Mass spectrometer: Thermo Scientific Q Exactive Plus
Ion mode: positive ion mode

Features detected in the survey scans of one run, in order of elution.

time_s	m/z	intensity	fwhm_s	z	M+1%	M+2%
763	256.5819	5.5e5	2	-	-	-
763	129.0542	5.5e5	3	-	-	-
763	500.3423	4.7e5	5	-	-	-
763	118.0648	4.5e5	6	-	-	-
764	460.2686	2.1e6	7	1	28	-
764	133.0646	1.2e6	3	-	-	-
764	851.8857	7.3e5	4	-	-	-
764	873.3975	7.1e5	4	2	85	-
764	556.3685	6.3e5	5	-	-	-
764	895.4093	6.1e5	5	2	80	-
764	867.3686	5.5e5	4	-	-	-
764	256.2265	5.4e5	7	-	-	-
764	880.3879	4.5e5	5	-	-	-
765	551.3023	2.0e6	4	1	35	-
765	446.2527	1.1e6	5	-	-	-
765	829.3713	9.3e5	5	-	-	-
765	528.2943	6.6e5	7	-	-	-
765	515.1353	6.0e5	5	-	-	-
765	456.3163	5.6e5	4	-	-	-
765	478.3288	4.6e5	5	-	-	-
766	440.2847	2.0e6	5	1	24	-
766	357.3471	1.1e6	2	-	-	-
766	785.3446	1.0e6	4	2	70	-
766	468.2796	9.8e5	4	1	29	-
766	807.3584	8.3e5	4	2	86	-
766	417.3358	8.2e5	2	-	-	-
766	332.2613	7.2e5	2	-	-	-
766	389.2682	2.2e6	2	1	29	-
766	89.5066	1.3e6	23	-	-	-
766	406.2948	1.3e6	2	-	-	-
766	371.2580	6.3e5	2	-	-	-
766	763.3318	6.2e5	5	2	109	-
767	760.1863	7.3e5	2	-	-	-
767	741.3194	5.9e5	5	2	69	-
767	743.1599	5.3e5	2	-	-	-
768	366.3557	7.8e5	5	-	-	-
768	284.2944	7.5e5	4	-	-	-
768	297.2422	6.6e5	3	-	-	-
768	719.3060	6.6e5	3	2	74	-
768	288.2532	5.3e5	2	-	-	-
